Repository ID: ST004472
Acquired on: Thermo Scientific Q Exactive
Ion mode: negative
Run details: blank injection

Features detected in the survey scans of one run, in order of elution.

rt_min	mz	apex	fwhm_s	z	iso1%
7.64	117.019	3.5e5	31	-	-
7.64	838.670	3.3e5	33	-	-
7.64	802.669	1.8e5	14	-	-
7.64	692.003	1.7e5	18	-	-
7.64	677.664	1.5e5	14	-	-
7.64	625.992	1.5e5	13	-	-
7.64	571.991	1.2e5	31	-	-
7.64	390.986	1.0e5	24	-	-
7.64	201.967	1.0e5	35	-	-
7.64	328.982	9.4e4	21	-	-
7.64	535.657	7.6e4	11	-	-
7.64	841.999	6.9e4	14	-	-
7.64	798.677	6.7e4	2	-	-
7.64	517.656	6.6e4	13	-	-
7.64	924.345	5.6e4	4	-	-
7.65	492.486	2.9e5	36	-	-
7.65	142.918	1.3e5	3	-	-
7.65	72.923	9.7e4	4	-	-
7.65	925.011	9.2e4	8	-	-
7.65	980.676	7.0e4	15	-	-
7.65	97.965	5.5e4	7	-	-
7.65	462.323	2.4e5	20	-	-
7.65	405.992	2.1e5	36	-	-
7.65	307.974	1.7e5	36	-	-
7.65	483.319	1.7e5	13	-	-
7.65	493.484	1.5e5	35	1	47
7.65	196.973	1.2e5	37	-	-
7.65	330.979	9.8e4	11	-	-
7.65	344.497	8.0e4	11	-	-
7.65	840.501	7.7e4	12	-	-
7.65	536.321	7.1e4	5	-	-
7.65	945.508	7.0e4	6	-	-
7.65	198.970	6.1e4	36	-	-
7.65	518.322	5.4e4	5	-	-
7.65	488.991	4.5e4	8	-	-
7.66	785.002	2.6e5	34	-	-
7.66	697.994	2.3e5	11	-	-
7.66	429.650	2.0e5	32	-	-
7.66	623.329	1.2e5	18	-	-
7.66	566.998	7.0e4	15	-	-
